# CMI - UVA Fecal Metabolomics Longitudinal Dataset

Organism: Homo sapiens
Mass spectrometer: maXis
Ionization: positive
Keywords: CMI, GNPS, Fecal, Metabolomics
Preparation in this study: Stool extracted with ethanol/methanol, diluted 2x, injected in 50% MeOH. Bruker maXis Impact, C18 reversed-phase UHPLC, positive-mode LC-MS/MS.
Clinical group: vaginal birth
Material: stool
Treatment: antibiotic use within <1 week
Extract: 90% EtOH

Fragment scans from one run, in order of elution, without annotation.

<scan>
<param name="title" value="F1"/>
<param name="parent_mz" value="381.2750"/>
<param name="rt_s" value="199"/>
<peak_mz>86.0981 97.0635 141.0895 192.1394 204.1707 277.2208 295.2419 379.1989 379.2536 381.2711</peak_mz>
<I>0.16 0.18 0.14 0.12 0.25 0.13 0.15 0.22 0.24 1.00</I>
</scan>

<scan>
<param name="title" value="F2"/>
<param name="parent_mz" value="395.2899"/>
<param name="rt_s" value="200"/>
<peak_mz>91.0532 123.0877 277.2292 295.2367 296.2374 313.2078 377.2833 393.2287 393.2771 395.2921</peak_mz>
<I>0.05 0.04 0.04 0.09 0.04 0.04 0.07 0.13 0.12 1.00</I>
</scan>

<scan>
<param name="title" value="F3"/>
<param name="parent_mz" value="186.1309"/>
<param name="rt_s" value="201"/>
<peak_mz>75.0255 83.0883 84.9592 99.0605 127.0952 143.9956 145.1066 163.1158 167.9845 181.1241</peak_mz>
<I>0.24 0.12 0.25 0.15 0.28 0.19 0.24 1.00 0.12 0.28</I>
</scan>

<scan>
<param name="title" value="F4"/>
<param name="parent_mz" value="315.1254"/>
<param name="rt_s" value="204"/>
<peak_mz>85.0290 105.0328 123.0812 149.0598 209.1176 227.1149 255.1083 255.1629 297.1295 313.1638</peak_mz>
<I>0.16 0.40 0.04 1.00 0.05 0.10 0.05 0.12 0.05 0.06</I>
</scan>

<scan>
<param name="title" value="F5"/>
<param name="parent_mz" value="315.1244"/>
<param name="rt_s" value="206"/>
<peak_mz>85.0281 105.0326 125.0614 149.0597 150.0631 209.1177 255.1589 313.1655</peak_mz>
<I>0.13 0.28 0.06 1.00 0.14 0.07 0.11 0.12</I>
</scan>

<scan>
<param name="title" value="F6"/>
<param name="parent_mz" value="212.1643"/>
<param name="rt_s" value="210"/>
<peak_mz>84.9613 94.0747 100.0752 105.0339 135.1159 149.0602 150.1369 151.0285 175.1516 212.1658</peak_mz>
<I>0.08 0.06 0.18 0.78 0.12 1.00 0.05 0.07 0.07 0.93</I>
</scan>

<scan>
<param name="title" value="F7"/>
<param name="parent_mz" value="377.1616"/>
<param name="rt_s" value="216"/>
<peak_mz>105.0328 160.9894 179.0013 197.0124 197.0837 206.0872 215.0242 258.1016</peak_mz>
<I>0.08 0.10 0.10 0.11 0.10 0.05 0.07 1.00</I>
</scan>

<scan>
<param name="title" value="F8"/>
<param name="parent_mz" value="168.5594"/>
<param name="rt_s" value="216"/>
<peak_mz>77.0372 105.0340 106.0328 109.0658 110.9790 131.0013 149.0167 157.0464 160.9933 166.0564</peak_mz>
<I>0.21 1.00 0.08 0.11 0.08 0.09 0.10 0.09 0.08 0.11</I>
</scan>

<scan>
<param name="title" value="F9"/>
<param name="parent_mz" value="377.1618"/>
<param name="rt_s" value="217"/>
<peak_mz>105.0342 149.0577 160.9943 178.9995 197.0110 197.0831 206.0889 215.0193 258.1013 375.2802</peak_mz>
<I>0.06 0.08 0.12 0.10 0.13 0.07 0.09 0.09 1.00 0.06</I>
</scan>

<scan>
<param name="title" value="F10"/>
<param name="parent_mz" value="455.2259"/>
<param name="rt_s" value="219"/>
<peak_mz>121.0625 211.0945 239.1241 267.1194 355.2635 452.2609 453.2238 453.2688 453.3241 455.2281</peak_mz>
<I>0.07 0.06 0.04 0.08 0.11 0.06 0.05 0.07 0.06 1.00</I>
</scan>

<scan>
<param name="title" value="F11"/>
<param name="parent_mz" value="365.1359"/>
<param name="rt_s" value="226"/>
<peak_mz>147.1088 163.0750 165.0937 173.1618 215.0206 251.1254 339.2384 343.1828 350.2185 365.1385</peak_mz>
<I>0.06 0.08 0.07 0.07 0.13 0.07 0.06 0.06 0.06 1.00</I>
</scan>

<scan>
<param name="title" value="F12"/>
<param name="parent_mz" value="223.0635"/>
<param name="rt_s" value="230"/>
<peak_mz>105.0333 160.9489 178.9592 191.0007 198.9942 202.0916 207.0312 207.1433 209.0125 223.0647</peak_mz>
<I>0.62 0.20 0.21 0.85 0.21 0.20 0.68 0.27 0.42 1.00</I>
</scan>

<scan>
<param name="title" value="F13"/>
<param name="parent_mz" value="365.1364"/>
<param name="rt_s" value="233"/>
<peak_mz>85.0264 91.0548 167.0251 173.1206 199.0018 205.1507 232.9824 291.1341 363.2247 365.1405</peak_mz>
<I>0.17 0.07 0.07 0.07 0.07 0.09 0.07 0.07 0.07 1.00</I>
</scan>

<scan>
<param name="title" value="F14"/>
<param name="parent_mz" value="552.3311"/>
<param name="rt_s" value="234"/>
<peak_mz>395.2190 413.2315 493.1927 507.4904 529.2178 530.2119 534.3290 549.3489 549.3783 550.3775</peak_mz>
<I>0.43 0.30 0.32 0.25 1.00 0.25 0.26 0.55 0.37 0.30</I>
</scan>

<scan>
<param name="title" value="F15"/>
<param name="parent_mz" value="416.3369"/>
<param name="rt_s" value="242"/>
<peak_mz>81.0692 85.0276 95.0841 105.0694 189.1134 381.3227 382.3210 399.3308 414.3196 416.3425</peak_mz>
<I>0.23 0.47 0.26 0.24 0.23 0.33 0.28 0.29 0.44 1.00</I>
</scan>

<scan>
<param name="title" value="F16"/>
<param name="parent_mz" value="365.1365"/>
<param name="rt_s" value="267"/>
<peak_mz>83.0468 95.0483 107.0865 134.0992 166.0769 182.9797 239.0931 287.7017 305.2481 365.1378</peak_mz>
<I>0.05 0.05 0.08 0.06 0.06 0.05 0.05 0.06 0.05 1.00</I>
</scan>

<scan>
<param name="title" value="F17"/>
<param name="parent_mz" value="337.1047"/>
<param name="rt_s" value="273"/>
<peak_mz>335.2189 337.1069</peak_mz>
<I>0.58 1.00</I>
</scan>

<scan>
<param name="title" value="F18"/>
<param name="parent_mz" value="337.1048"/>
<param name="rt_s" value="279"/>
<peak_mz>335.2189 337.1052</peak_mz>
<I>0.44 1.00</I>
</scan>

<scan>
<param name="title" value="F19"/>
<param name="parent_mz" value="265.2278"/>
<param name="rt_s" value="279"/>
<peak_mz>86.0950 94.0640 136.1126 138.1266 150.1284 195.1460 206.1920 207.1926 223.2210 265.2305</peak_mz>
<I>0.04 0.03 0.14 0.11 0.07 0.04 0.23 0.04 0.06 1.00</I>
</scan>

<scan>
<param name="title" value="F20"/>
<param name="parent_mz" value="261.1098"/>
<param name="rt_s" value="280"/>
<peak_mz>97.1032 105.0652 130.0616 153.0722 189.1607 192.1624 225.1892 246.0702 250.0679 261.1109</peak_mz>
<I>0.10 0.11 0.09 0.09 0.06 0.06 0.06 0.10 0.09 1.00</I>
</scan>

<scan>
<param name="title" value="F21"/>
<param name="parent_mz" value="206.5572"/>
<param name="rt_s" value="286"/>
<peak_mz>77.0385 105.0333 106.0346 147.9827 160.9926 179.0009 182.9758 197.0121</peak_mz>
<I>0.24 1.00 0.07 0.04 0.06 0.23 0.05 0.17</I>
</scan>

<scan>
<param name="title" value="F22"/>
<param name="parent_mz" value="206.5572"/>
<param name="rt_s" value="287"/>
<peak_mz>77.0374 95.0494 105.0335 106.0384 160.9932 179.0023 197.0133 198.0178</peak_mz>
<I>0.08 0.05 1.00 0.12 0.12 0.15 0.13 0.07</I>
</scan>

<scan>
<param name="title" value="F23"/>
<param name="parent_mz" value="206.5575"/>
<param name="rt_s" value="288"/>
<peak_mz>77.0383 105.0326 106.0355 160.9919 179.0020 195.0515 196.1259 197.0133</peak_mz>
<I>0.10 1.00 0.07 0.09 0.06 0.10 0.05 0.17</I>
</scan>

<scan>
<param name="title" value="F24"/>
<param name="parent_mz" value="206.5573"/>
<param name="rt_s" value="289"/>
<peak_mz>78.0456 105.0339 106.0372 137.9755 143.0041 160.9906 168.0540 179.0021 191.0113 198.0147</peak_mz>
<I>0.06 1.00 0.11 0.06 0.05 0.15 0.06 0.22 0.07 0.06</I>
</scan>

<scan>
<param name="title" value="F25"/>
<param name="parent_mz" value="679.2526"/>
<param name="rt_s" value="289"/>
<peak_mz>149.0579 225.1225 337.1052 338.1090 363.2112 365.1357 365.2310 366.1370 469.0439 619.2316</peak_mz>
<I>0.07 0.06 0.74 0.12 0.07 1.00 0.05 0.21 0.06 0.11</I>
</scan>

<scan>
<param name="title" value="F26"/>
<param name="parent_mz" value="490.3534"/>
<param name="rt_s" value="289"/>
<peak_mz>85.0272 91.0533 104.1032 105.0342 119.0863 131.0857 146.0547 334.0994 337.1030 490.3577</peak_mz>
<I>0.36 0.05 0.06 0.06 0.07 0.08 0.05 0.10 0.07 1.00</I>
</scan>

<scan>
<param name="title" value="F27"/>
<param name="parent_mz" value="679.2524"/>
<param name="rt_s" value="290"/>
<peak_mz>149.0590 160.9947 249.0414 267.0547 337.1044 338.1083 365.1371 366.1426 619.2288 620.2255</peak_mz>
<I>0.07 0.06 0.06 0.05 0.55 0.18 1.00 0.21 0.06 0.07</I>
</scan>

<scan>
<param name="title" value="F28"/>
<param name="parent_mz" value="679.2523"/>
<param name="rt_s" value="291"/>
<peak_mz>105.0331 149.0591 223.1309 237.1711 263.1752 337.1046 338.1056 365.1384 366.1396 390.1039</peak_mz>
<I>0.06 0.11 0.06 0.07 0.06 0.72 0.16 1.00 0.22 0.06</I>
</scan>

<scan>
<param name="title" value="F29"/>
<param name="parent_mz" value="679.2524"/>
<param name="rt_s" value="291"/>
<peak_mz>160.9921 228.9656 241.1216 337.1037 338.1141 365.1372 365.2296 366.1424 367.1428 619.2234</peak_mz>
<I>0.06 0.05 0.05 0.68 0.09 1.00 0.06 0.18 0.05 0.09</I>
</scan>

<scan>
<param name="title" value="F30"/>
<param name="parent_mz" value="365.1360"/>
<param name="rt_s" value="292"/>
<peak_mz>85.0274 119.0379 136.9135 141.0941 172.9409 178.1224 195.1080 335.1582 359.2760 365.1395</peak_mz>
<I>0.09 0.07 0.07 0.07 0.10 0.07 0.09 0.08 0.09 1.00</I>
</scan>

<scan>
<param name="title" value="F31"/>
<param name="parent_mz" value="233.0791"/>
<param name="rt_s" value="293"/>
<peak_mz>95.0826 112.9941 113.0598 134.0329 164.0384 200.1246 204.0550 212.2026 218.0723 233.0806</peak_mz>
<I>0.13 0.11 0.10 0.10 0.08 0.14 0.15 0.08 0.11 1.00</I>
</scan>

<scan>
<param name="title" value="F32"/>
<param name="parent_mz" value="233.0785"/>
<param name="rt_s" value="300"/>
<peak_mz>98.9731 101.0220 102.0245 105.0319 106.0681 129.0993 138.9815 171.1428 191.0997 233.0800</peak_mz>
<I>0.06 0.28 0.20 0.18 0.06 0.08 0.06 0.07 0.06 1.00</I>
</scan>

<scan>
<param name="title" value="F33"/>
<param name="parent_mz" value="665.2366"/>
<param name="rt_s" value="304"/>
<peak_mz>81.0652 133.0898 149.0570 337.1071 338.1065 351.1203 352.1241 353.1302 536.2858 663.4380</peak_mz>
<I>0.07 0.06 0.06 0.70 0.11 1.00 0.16 0.07 0.08 0.07</I>
</scan>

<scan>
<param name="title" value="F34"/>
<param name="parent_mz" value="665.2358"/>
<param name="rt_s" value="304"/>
<peak_mz>133.0874 149.0630 171.1202 226.1139 337.1053 338.1061 351.1221 352.1259 353.1352 662.4831</peak_mz>
<I>0.06 0.05 0.05 0.05 0.75 0.18 1.00 0.32 0.05 0.06</I>
</scan>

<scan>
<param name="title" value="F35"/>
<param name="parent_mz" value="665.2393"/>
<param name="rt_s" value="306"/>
<peak_mz>89.0586 133.0899 166.0904 177.1150 337.1067 338.1071 351.1190 352.1306 366.1440 662.4083</peak_mz>
<I>0.27 0.14 0.08 0.11 0.77 0.13 1.00 0.11 0.09 0.11</I>
</scan>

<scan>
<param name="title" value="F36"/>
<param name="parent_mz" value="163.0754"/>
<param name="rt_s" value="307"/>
<peak_mz>77.0205 84.9617 100.9598 105.0340 106.0355 116.9745 119.0481 135.1157 146.0942 163.0772</peak_mz>
<I>0.07 0.07 0.08 0.53 0.19 0.06 0.08 0.06 0.09 1.00</I>
</scan>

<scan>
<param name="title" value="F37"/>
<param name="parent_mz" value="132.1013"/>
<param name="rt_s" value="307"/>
<peak_mz>86.0955 89.0011 90.9031 105.0681 107.0183 108.9563 113.9643 132.1014</peak_mz>
<I>1.00 0.12 0.10 0.08 0.11 0.07 0.31 0.45</I>
</scan>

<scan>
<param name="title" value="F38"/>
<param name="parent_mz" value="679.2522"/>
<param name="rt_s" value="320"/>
<peak_mz>337.1043 338.1064 365.1365 366.1387</peak_mz>
<I>1.00 0.15 0.64 0.11</I>
</scan>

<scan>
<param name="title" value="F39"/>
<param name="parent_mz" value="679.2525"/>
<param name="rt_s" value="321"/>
<peak_mz>337.1060 338.1079 365.1380 366.1428</peak_mz>
<I>1.00 0.20 0.81 0.16</I>
</scan>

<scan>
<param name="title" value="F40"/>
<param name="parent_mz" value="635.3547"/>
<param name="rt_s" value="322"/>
<peak_mz>102.0715 154.0874 167.1060 184.0749 195.0685 293.2103 337.1040 365.1391 366.1389 454.3743</peak_mz>
<I>0.05 0.05 0.05 0.05 0.04 0.05 0.07 1.00 0.32 0.05</I>
</scan>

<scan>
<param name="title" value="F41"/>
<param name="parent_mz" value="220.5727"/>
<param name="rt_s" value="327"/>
<peak_mz>77.0374 105.0334 106.0362 157.9370 160.9887 161.0971 179.0021 180.0043 197.0110 215.0212</peak_mz>
<I>0.18 1.00 0.10 0.06 0.11 0.12 0.12 0.10 0.28 0.41</I>
</scan>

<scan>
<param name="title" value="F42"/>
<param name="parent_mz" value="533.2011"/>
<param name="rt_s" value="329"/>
<peak_mz>105.0330 160.9900 163.0752 179.0016 197.0126 215.0237 301.1100 362.1279 363.1309 503.1383</peak_mz>
<I>0.48 0.10 0.34 0.08 0.07 0.06 0.18 1.00 0.09 0.13</I>
</scan>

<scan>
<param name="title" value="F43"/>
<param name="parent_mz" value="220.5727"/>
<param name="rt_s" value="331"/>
<peak_mz>77.0378 95.0483 105.0330 150.9842 160.9910 163.0754 179.0027 180.0109 197.0099 209.0644</peak_mz>
<I>0.17 0.09 1.00 0.06 0.25 0.13 0.17 0.06 0.16 0.07</I>
</scan>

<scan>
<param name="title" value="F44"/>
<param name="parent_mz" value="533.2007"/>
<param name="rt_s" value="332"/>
<peak_mz>105.0331 160.9919 163.0753 179.0006 197.0106 215.0222 301.1103 362.1275 363.1313 503.1358</peak_mz>
<I>0.41 0.10 0.36 0.09 0.09 0.07 0.28 1.00 0.13 0.15</I>
</scan>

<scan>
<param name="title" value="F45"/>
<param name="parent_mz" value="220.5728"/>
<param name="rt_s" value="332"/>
<peak_mz>105.0324 106.0363 128.9621 160.9888 163.0775 178.9993 197.0122 198.0175 215.0234 216.0264</peak_mz>
<I>1.00 0.09 0.09 0.17 0.11 0.26 0.38 0.07 0.23 0.10</I>
</scan>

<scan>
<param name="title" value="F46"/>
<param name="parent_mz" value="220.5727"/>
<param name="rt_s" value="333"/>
<peak_mz>77.0396 105.0333 106.0357 117.0011 132.9766 163.0765 179.0013 197.0109 209.0706 215.0245</peak_mz>
<I>0.06 1.00 0.11 0.06 0.07 0.12 0.24 0.11 0.06 0.19</I>
</scan>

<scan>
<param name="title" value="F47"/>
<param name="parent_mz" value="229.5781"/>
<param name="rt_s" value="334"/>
<peak_mz>84.9589 105.0344 146.9573 147.9850 160.9837 179.0004 185.0966 197.0132 211.2036 215.0210</peak_mz>
<I>0.09 1.00 0.18 0.10 0.13 0.14 0.13 0.36 0.09 0.24</I>
</scan>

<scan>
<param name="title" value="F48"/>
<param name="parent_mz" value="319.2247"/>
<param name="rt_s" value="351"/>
<peak_mz>85.0274 85.1009 93.0209 105.0299 106.0288 121.0360 204.1331 205.0177 242.1181 319.2290</peak_mz>
<I>0.08 0.10 0.08 0.07 0.08 0.07 0.06 0.08 0.09 1.00</I>
</scan>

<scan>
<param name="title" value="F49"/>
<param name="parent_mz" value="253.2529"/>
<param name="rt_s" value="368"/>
<peak_mz>81.0692 95.0878 97.1022 109.0988 123.1141 137.1297 141.1281 142.1308 161.0616 253.2544</peak_mz>
<I>0.16 0.17 0.39 0.26 0.51 0.13 1.00 0.28 0.17 0.94</I>
</scan>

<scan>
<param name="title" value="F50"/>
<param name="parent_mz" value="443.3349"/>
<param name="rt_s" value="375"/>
<peak_mz>120.0814 145.1014 179.0657 259.0297 315.0952 333.1100 343.1631 371.1580 389.1724 443.3353</peak_mz>
<I>0.01 0.01 0.02 0.01 0.01 0.01 0.01 0.01 0.05 1.00</I>
</scan>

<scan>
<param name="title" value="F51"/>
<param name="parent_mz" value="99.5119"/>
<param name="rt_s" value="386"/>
<peak_mz>76.9307 78.9991 83.9963 84.9917 87.0045 89.0014 90.9422 90.9871 94.0300 97.0096</peak_mz>
<I>0.09 0.14 0.10 0.05 0.38 0.37 0.11 0.14 0.13 1.00</I>
</scan>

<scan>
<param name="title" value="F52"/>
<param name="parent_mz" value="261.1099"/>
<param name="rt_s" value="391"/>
<peak_mz>85.9621 91.0591 137.9673 148.9463 150.0304 160.9954 255.0155 261.1128</peak_mz>
<I>0.16 0.15 0.09 0.07 0.05 0.08 0.10 1.00</I>
</scan>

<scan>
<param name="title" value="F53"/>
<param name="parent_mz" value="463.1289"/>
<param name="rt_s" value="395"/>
<peak_mz>184.9500 207.0325 223.0667 225.0438 227.0229 266.9970 285.0063 299.0621 300.0625 355.0691</peak_mz>
<I>0.22 0.32 0.45 1.00 0.26 0.20 0.21 0.59 0.21 0.26</I>
</scan>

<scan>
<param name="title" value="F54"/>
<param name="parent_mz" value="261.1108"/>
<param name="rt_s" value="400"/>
<peak_mz>83.0880 109.0632 116.9724 119.0872 130.9950 134.9363 210.8858 238.2582 261.1137</peak_mz>
<I>0.15 0.13 0.13 0.10 0.11 0.08 0.14 0.14 1.00</I>
</scan>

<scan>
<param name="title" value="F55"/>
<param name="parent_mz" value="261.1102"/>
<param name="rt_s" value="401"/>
<peak_mz>118.0652 144.9963 164.0447 172.9565 173.0058 179.9806 193.9752 194.1291 204.1407 215.0177</peak_mz>
<I>0.47 0.81 0.92 0.83 0.96 0.60 0.72 0.81 1.00 0.53</I>
</scan>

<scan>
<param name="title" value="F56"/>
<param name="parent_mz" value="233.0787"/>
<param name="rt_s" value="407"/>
<peak_mz>83.0845 88.9511 93.0672 95.0853 127.9611 151.1447 157.9720 187.0031 187.9982 233.0759</peak_mz>
<I>0.11 0.10 0.14 0.22 0.14 0.13 0.26 0.13 0.14 1.00</I>
</scan>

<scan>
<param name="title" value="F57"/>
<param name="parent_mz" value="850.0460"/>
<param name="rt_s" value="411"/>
<peak_mz>225.9316 227.9307 228.9050 246.9217 319.9315 543.9702 675.9791 807.9993 809.0080 810.0197</peak_mz>
<I>0.07 0.10 0.10 0.14 0.07 0.08 0.18 1.00 0.11 0.07</I>
</scan>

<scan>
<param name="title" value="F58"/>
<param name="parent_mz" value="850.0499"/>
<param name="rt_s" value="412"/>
<peak_mz>228.9121 232.9197 243.9417 246.9187 299.9324 621.2067 709.8762 808.0030 809.0090 850.0410</peak_mz>
<I>0.08 0.05 0.06 0.07 0.05 0.05 0.09 1.00 0.24 0.18</I>
</scan>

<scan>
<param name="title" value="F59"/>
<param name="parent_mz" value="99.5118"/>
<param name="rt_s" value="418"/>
<peak_mz>78.9979 79.9802 85.9944 88.0031 89.0003 97.0090</peak_mz>
<I>0.10 0.08 0.10 0.22 0.04 1.00</I>
</scan>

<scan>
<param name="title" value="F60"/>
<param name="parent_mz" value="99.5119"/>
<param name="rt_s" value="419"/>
<peak_mz>79.0011 84.9440 87.0037 88.0033 89.0019 96.0084 97.0089 97.9853 98.0107</peak_mz>
<I>0.22 0.06 0.08 0.36 0.13 0.05 1.00 0.05 0.11</I>
</scan>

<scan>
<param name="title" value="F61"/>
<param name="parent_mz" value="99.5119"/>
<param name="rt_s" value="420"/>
<peak_mz>78.9986 79.0152 79.9958 88.0037 89.0007 96.0104 96.8842 96.9872 97.0088 98.0063</peak_mz>
<I>0.21 0.10 0.07 0.59 0.07 0.15 0.08 0.07 1.00 0.12</I>
</scan>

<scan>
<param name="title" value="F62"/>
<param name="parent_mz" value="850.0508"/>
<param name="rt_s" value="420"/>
<peak_mz>175.9867 227.9264 246.9198 248.9127 317.9363 543.9590 617.0334 675.9757 808.0009 809.0024</peak_mz>
<I>0.10 0.07 0.13 0.07 0.08 0.07 0.09 0.13 1.00 0.18</I>
</scan>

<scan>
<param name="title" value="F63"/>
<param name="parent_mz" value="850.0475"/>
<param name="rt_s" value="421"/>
<peak_mz>155.9812 228.9102 245.9461 411.3631 451.9441 655.9877 675.9897 808.0024 809.0100 809.9864</peak_mz>
<I>0.11 0.12 0.09 0.07 0.07 0.12 0.12 1.00 0.19 0.06</I>
</scan>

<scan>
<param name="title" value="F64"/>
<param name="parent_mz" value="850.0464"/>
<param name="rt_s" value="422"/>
<peak_mz>182.9676 245.9364 246.9227 270.9191 299.9241 655.9797 808.0009 808.9525 808.9960 847.5730</peak_mz>
<I>0.06 0.12 0.10 0.08 0.10 0.07 1.00 0.10 0.14 0.08</I>
</scan>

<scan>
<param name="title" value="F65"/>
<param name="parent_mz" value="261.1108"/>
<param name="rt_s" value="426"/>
<peak_mz>112.1270 172.0470 189.1675 191.1877 197.0633 200.9859 206.0843 230.8746 238.8788 261.1079</peak_mz>
<I>0.07 0.07 0.09 0.12 0.09 0.11 0.06 0.06 0.07 1.00</I>
</scan>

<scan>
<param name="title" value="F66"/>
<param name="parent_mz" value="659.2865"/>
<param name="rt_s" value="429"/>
<peak_mz>127.0539 133.1078 171.0988 337.0966 423.3408 583.1498 638.6227 657.4131 657.4555 659.2864</peak_mz>
<I>0.07 0.07 0.07 0.11 0.06 0.07 0.06 0.10 0.19 1.00</I>
</scan>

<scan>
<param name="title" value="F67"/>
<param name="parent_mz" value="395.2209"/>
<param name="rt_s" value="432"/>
<peak_mz>116.9715 142.9984 144.9944 158.9925 174.9915 189.0064 313.1722 331.1726 349.1886 367.1976</peak_mz>
<I>0.30 0.31 0.30 0.29 0.44 0.51 0.38 0.54 1.00 0.62</I>
</scan>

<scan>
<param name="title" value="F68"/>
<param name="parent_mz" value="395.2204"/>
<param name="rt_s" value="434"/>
<peak_mz>116.9733 170.9938 173.0115 174.9885 189.0059 313.1651 331.1798 333.1802 349.1910 367.2010</peak_mz>
<I>0.29 0.30 0.33 0.47 0.61 0.42 0.74 0.28 0.95 1.00</I>
</scan>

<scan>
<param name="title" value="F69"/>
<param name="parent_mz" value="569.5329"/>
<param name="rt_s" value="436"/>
<peak_mz>75.0247 89.0406 95.0873 99.0585 113.0770 116.0659 317.2463 566.3376 567.3785 569.5339</peak_mz>
<I>0.05 0.03 0.03 0.04 0.08 0.03 0.04 0.05 0.04 1.00</I>
</scan>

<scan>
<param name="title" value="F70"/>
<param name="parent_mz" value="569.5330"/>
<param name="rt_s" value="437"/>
<peak_mz>99.0645 109.1031 117.0786 131.0816 210.1116 236.1159 237.1116 271.1142 566.3329 569.5344</peak_mz>
<I>0.09 0.06 0.07 0.05 0.06 0.05 0.05 0.06 0.09 1.00</I>
</scan>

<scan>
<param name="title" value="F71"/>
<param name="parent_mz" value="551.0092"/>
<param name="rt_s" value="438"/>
<peak_mz>95.0097 115.9652 207.0323 223.0679 225.0446 297.0769 299.0621 355.0734 371.1008 472.9765</peak_mz>
<I>0.86 1.00 0.46 0.44 0.66 0.38 0.44 0.63 0.51 0.52</I>
</scan>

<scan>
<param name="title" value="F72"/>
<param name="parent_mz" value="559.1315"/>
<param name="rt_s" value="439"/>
<peak_mz>133.9718 137.0962 223.0635 249.0584 277.1493 313.2797 357.0578 368.0101 373.0956 559.1321</peak_mz>
<I>0.05 0.05 0.06 0.04 0.04 0.05 0.13 0.04 0.08 1.00</I>
</scan>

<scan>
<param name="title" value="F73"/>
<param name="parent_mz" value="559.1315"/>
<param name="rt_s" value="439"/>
<peak_mz>125.1010 207.0280 225.0666 269.0018 292.2201 301.1668 347.2297 375.0923 557.3773 559.1341</peak_mz>
<I>0.07 0.09 0.08 0.07 0.07 0.10 0.07 0.08 0.07 1.00</I>
</scan>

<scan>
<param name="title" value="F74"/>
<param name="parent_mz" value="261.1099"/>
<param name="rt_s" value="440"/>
<peak_mz>97.0647 116.9670 151.0335 198.0198 208.9256 221.0349 224.1415 232.8714 233.8982 261.1063</peak_mz>
<I>0.17 0.17 0.13 0.12 0.18 0.20 0.26 0.18 0.24 1.00</I>
</scan>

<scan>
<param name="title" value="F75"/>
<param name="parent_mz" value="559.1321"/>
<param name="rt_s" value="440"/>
<peak_mz>223.0673 225.0421 226.0452 227.0388 255.1283 268.9980 283.0520 302.0499 373.0996 559.1343</peak_mz>
<I>0.12 0.17 0.17 0.16 0.16 0.14 0.22 0.17 0.23 1.00</I>
</scan>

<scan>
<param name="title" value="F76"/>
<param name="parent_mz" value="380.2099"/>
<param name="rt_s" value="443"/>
<peak_mz>140.9923 170.9966 174.9882 189.0055 191.0011 199.0276 203.0234 337.1671 339.1793 357.1918</peak_mz>
<I>0.30 0.56 0.39 0.88 0.46 0.34 0.38 0.45 0.98 1.00</I>
</scan>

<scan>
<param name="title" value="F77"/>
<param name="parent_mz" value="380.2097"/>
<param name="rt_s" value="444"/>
<peak_mz>131.0005 170.9969 185.0107 189.0046 199.0265 203.0193 223.1017 337.1656 339.1837 357.1932</peak_mz>
<I>0.30 0.45 0.41 0.72 0.40 0.41 0.25 0.52 1.00 0.58</I>
</scan>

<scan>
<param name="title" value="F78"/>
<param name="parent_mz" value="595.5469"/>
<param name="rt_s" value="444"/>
<peak_mz>136.9904 225.0633 233.0085 337.1044 354.6720 412.3606 578.5427 593.3074 593.5226 595.5523</peak_mz>
<I>0.08 0.08 0.08 0.12 0.09 0.11 0.08 0.09 0.11 1.00</I>
</scan>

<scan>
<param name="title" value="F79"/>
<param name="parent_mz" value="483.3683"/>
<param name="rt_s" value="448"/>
<peak_mz>97.0989 107.0878 109.0617 121.0631 125.0961 171.1057 189.1131 313.2726 409.7533 483.3711</peak_mz>
<I>0.24 0.15 0.16 0.18 0.32 0.18 0.21 0.19 0.15 1.00</I>
</scan>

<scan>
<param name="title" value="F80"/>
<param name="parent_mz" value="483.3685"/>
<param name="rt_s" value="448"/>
<peak_mz>83.0840 97.1013 99.1175 125.0940 171.0976 172.1044 189.1092 227.1308 304.1433 483.3674</peak_mz>
<I>0.15 0.09 0.15 0.33 0.12 0.15 0.18 0.37 0.09 1.00</I>
</scan>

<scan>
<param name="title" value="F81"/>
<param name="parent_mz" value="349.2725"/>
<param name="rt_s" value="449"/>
<peak_mz>97.1010 121.1007 139.9178 139.9781 174.0215 184.0721 188.0330 281.1453 331.1711 349.2760</peak_mz>
<I>0.11 0.13 0.15 0.11 0.15 0.14 0.12 0.13 0.12 1.00</I>
</scan>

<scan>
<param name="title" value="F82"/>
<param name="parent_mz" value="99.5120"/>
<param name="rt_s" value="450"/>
<peak_mz>78.9988 79.9977 88.0036 89.0016 97.0094 98.0064</peak_mz>
<I>0.10 0.07 0.67 0.10 1.00 0.18</I>
</scan>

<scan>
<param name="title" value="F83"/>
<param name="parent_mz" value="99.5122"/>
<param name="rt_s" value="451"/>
<peak_mz>78.9979 84.9442 88.0044 89.0023 91.0081 97.0098 97.9992</peak_mz>
<I>0.38 0.07 1.00 0.22 0.12 0.68 0.27</I>
</scan>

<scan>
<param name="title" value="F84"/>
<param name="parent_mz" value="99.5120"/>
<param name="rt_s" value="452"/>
<peak_mz>79.0003 79.9954 83.9959 88.0043 89.0022 97.0096 97.9966 98.0105</peak_mz>
<I>0.13 0.06 0.13 0.66 0.29 1.00 0.07 0.17</I>
</scan>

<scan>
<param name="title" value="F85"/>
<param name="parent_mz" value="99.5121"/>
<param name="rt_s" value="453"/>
<peak_mz>78.9982 79.9978 84.9916 87.0071 88.0035 89.0022 92.0068 97.0100 98.0071</peak_mz>
<I>0.26 0.12 0.06 0.04 0.92 0.09 0.04 1.00 0.13</I>
</scan>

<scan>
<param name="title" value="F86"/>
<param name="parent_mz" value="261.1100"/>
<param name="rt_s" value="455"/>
<peak_mz>111.0768 174.1395 194.0119 194.8733 201.0946 215.8922 233.9014 243.8823 254.9045 261.1129</peak_mz>
<I>0.09 0.13 0.08 0.13 0.08 0.13 0.09 0.12 0.08 1.00</I>
</scan>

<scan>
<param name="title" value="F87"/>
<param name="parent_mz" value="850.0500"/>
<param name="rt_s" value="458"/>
<peak_mz>93.0717 227.9274 247.9350 563.9704 675.9879 807.9979 809.0049</peak_mz>
<I>0.05 0.08 0.04 0.06 0.15 1.00 0.20</I>
</scan>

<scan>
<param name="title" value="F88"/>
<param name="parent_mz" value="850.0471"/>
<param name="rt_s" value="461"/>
<peak_mz>227.9239 228.9094 236.9591 245.9352 299.9270 319.9366 451.9663 675.9788 807.9993 809.0048</peak_mz>
<I>0.07 0.07 0.05 0.08 0.05 0.07 0.08 0.14 1.00 0.14</I>
</scan>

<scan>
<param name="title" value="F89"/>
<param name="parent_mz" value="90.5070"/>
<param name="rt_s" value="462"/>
<peak_mz>83.9973 84.9451 88.0040 89.0027</peak_mz>
<I>0.24 0.07 1.00 0.34</I>
</scan>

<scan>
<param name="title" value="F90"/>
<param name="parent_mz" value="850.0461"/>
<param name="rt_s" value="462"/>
<peak_mz>227.9237 228.9090 245.9358 246.9180 269.0074 297.9335 299.9301 675.9816 807.9996 809.0045</peak_mz>
<I>0.17 0.13 0.20 0.11 0.11 0.13 0.13 0.18 1.00 0.22</I>
</scan>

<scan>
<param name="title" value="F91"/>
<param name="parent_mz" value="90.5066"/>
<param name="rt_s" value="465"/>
<peak_mz>78.9991 87.9885 88.0055 89.0031</peak_mz>
<I>0.23 0.42 1.00 0.96</I>
</scan>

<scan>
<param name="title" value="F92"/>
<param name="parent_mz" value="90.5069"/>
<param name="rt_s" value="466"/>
<peak_mz>78.9976 88.0039 88.5060</peak_mz>
<I>0.37 1.00 0.15</I>
</scan>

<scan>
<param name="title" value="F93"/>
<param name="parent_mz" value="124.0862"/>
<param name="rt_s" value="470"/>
<peak_mz>115.9651 116.9709 124.0874</peak_mz>
<I>0.10 0.07 1.00</I>
</scan>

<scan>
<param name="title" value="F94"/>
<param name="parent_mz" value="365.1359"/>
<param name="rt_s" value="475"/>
<peak_mz>85.1007 89.0637 120.0831 135.0825 168.8868 243.1041 288.9124 363.1581 363.2177 365.1396</peak_mz>
<I>0.02 0.02 0.03 0.03 0.02 0.03 0.02 0.03 0.03 1.00</I>
</scan>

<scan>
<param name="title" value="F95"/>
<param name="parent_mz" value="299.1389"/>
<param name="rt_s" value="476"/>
<peak_mz>171.0844 197.1077 210.0773 212.0972 212.1227 225.0983 255.1098 256.9049 271.1461 299.1410</peak_mz>
<I>0.05 0.06 0.08 0.07 0.08 0.14 0.10 0.05 0.09 1.00</I>
</scan>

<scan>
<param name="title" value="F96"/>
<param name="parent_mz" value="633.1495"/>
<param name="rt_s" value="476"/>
<peak_mz>207.0316 287.0074 298.0879 355.0658 357.0623 358.0646 371.0988 372.0985 373.0995 633.1530</peak_mz>
<I>0.06 0.07 0.05 0.06 0.08 0.06 0.05 0.05 0.13 1.00</I>
</scan>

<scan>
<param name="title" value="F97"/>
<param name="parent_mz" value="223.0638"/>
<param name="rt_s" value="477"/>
<peak_mz>96.9390 137.9695 177.9600 183.9679 190.9996 201.9826 207.0366 209.0094 210.9871 223.0653</peak_mz>
<I>0.17 0.23 0.18 0.24 0.38 0.18 0.58 1.00 0.17 0.21</I>
</scan>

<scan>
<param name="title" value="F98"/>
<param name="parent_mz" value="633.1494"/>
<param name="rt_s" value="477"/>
<peak_mz>207.0343 225.0386 268.9866 285.0113 299.0806 301.0611 356.0752 357.0638 631.1605 633.1530</peak_mz>
<I>0.09 0.08 0.06 0.07 0.08 0.12 0.12 0.16 0.05 1.00</I>
</scan>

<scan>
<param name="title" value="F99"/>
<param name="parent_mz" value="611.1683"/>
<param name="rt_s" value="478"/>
<peak_mz>190.9994 207.0337 223.0647 225.0427 267.0014 285.0103 355.0710 356.0710 371.1004 609.3611</peak_mz>
<I>0.40 0.36 0.53 0.27 0.46 0.55 1.00 0.30 0.61 0.95</I>
</scan>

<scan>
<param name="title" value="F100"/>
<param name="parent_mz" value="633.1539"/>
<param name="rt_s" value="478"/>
<peak_mz>141.1250 142.0556 225.0613 265.0454 283.2707 285.0127 299.0909 371.1062 631.3463 633.1536</peak_mz>
<I>0.09 0.09 0.11 0.11 0.14 0.14 0.13 0.21 0.08 1.00</I>
</scan>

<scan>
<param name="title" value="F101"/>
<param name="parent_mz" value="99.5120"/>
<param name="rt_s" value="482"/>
<peak_mz>78.9998 83.9985 88.0031 89.0024 97.0094 98.0071</peak_mz>
<I>0.16 0.07 0.37 0.09 1.00 0.22</I>
</scan>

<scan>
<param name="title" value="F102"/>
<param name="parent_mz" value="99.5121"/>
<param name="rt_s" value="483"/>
<peak_mz>78.9978 83.9940 84.9428 84.9965 87.9395 88.0037 89.0010 97.0095 98.0060</peak_mz>
<I>0.14 0.07 0.05 0.08 0.08 0.31 0.08 1.00 0.30</I>
</scan>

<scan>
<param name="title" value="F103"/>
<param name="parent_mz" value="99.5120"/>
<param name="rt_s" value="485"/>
<peak_mz>78.9985 83.0859 83.9993 84.9556 85.9504 88.0032 89.0017 97.0094 98.0022</peak_mz>
<I>0.18 0.05 0.16 0.05 0.04 0.63 0.22 1.00 0.10</I>
</scan>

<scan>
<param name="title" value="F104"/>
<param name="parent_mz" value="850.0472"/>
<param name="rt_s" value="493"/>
<peak_mz>227.9262 228.9117 245.9390 319.9372 339.9381 655.9644 675.9844 808.0025 809.0009 850.0548</peak_mz>
<I>0.12 0.10 0.06 0.07 0.05 0.05 0.19 1.00 0.16 0.10</I>
</scan>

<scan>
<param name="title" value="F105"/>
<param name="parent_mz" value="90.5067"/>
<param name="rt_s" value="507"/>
<peak_mz>80.0004 88.0036</peak_mz>
<I>0.42 1.00</I>
</scan>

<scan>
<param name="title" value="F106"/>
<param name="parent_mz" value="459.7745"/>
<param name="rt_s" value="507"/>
<peak_mz>97.0294 198.1155 236.9900 256.1118 264.2711 314.1351 321.0138 339.2043 406.8651 457.3830</peak_mz>
<I>0.24 0.17 0.22 0.17 1.00 0.20 0.34 0.34 0.17 0.18</I>
</scan>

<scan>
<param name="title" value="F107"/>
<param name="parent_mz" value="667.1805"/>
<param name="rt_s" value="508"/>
<peak_mz>225.0447 355.0706 359.0330 369.3537 429.0884 430.0913 631.1663 632.1606 663.5483 664.5555</peak_mz>
<I>0.30 0.79 0.91 0.38 1.00 0.44 0.68 0.37 0.47 0.62</I>
</scan>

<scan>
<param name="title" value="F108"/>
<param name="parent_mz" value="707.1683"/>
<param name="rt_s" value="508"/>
<peak_mz>95.0879 207.0285 225.0438 285.0054 286.0118 299.0567 355.0762 365.1391 579.9718 707.1664</peak_mz>
<I>0.11 0.11 0.11 0.10 0.09 0.13 0.13 0.14 0.17 1.00</I>
</scan>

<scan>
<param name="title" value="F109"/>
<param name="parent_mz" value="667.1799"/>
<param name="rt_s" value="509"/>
<peak_mz>149.0440 225.0440 239.0976 355.0726 359.0301 360.0324 361.0305 369.3457 429.0933 631.1697</peak_mz>
<I>0.25 0.48 0.26 0.38 1.00 0.44 0.25 0.30 0.78 0.64</I>
</scan>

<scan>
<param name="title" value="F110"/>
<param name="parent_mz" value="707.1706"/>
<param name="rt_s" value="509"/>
<peak_mz>184.0784 207.0312 223.0689 225.0432 299.0601 357.0652 365.1358 366.1479 373.1055 707.1696</peak_mz>
<I>0.11 0.14 0.09 0.18 0.12 0.10 0.20 0.16 0.11 1.00</I>
</scan>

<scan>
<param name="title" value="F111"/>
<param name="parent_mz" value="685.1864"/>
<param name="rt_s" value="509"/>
<peak_mz>207.0292 223.0660 225.0442 226.0477 267.0011 285.0091 299.0627 355.0720 359.0291 429.0876</peak_mz>
<I>0.54 0.83 1.00 0.81 0.92 0.51 0.69 0.72 0.63 0.92</I>
</scan>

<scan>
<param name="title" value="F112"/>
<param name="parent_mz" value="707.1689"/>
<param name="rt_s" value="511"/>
<peak_mz>131.0830 184.0740 226.0365 355.0616 357.0692 365.1351 366.1343 431.0915 692.6599 707.1699</peak_mz>
<I>0.10 0.16 0.10 0.10 0.18 0.51 0.18 0.14 0.13 1.00</I>
</scan>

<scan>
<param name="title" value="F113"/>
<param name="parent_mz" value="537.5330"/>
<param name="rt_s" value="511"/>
<peak_mz>281.2966 282.2816 283.2840 299.3049 300.3156 320.9517 537.5337</peak_mz>
<I>0.27 1.00 0.29 0.29 0.06 0.04 0.23</I>
</scan>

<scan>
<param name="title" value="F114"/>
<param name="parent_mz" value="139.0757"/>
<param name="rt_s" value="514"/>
<peak_mz>85.0270 97.0705 98.0712 116.9744 118.9666 121.1015 121.9704 123.0757 139.0770</peak_mz>
<I>0.15 0.15 0.13 0.22 0.14 0.10 0.08 0.16 1.00</I>
</scan>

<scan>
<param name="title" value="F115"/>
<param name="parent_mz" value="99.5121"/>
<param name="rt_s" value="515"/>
<peak_mz>75.9432 78.9980 79.9989 83.0849 83.9964 88.0038 89.0020 93.0032 97.0090 98.0069</peak_mz>
<I>0.05 0.15 0.05 0.05 0.14 0.59 0.11 0.05 1.00 0.31</I>
</scan>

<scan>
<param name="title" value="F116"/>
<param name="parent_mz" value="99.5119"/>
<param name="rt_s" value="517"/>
<peak_mz>74.9950 78.9999 84.9932 88.0046 89.0025 97.0101 97.9969</peak_mz>
<I>0.07 0.27 0.05 0.48 0.16 1.00 0.10</I>
</scan>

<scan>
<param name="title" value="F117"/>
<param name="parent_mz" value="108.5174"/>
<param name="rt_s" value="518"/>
<peak_mz>84.9958 88.0035 97.0112 99.0028 106.0122</peak_mz>
<I>0.70 1.00 0.86 0.61 0.20</I>
</scan>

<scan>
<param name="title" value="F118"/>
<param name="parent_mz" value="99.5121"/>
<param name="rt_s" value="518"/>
<peak_mz>78.9973 79.9965 88.0055 89.0033 94.9437 97.0103 97.0600 98.0067</peak_mz>
<I>0.11 0.09 0.95 0.12 0.07 1.00 0.12 0.19</I>
</scan>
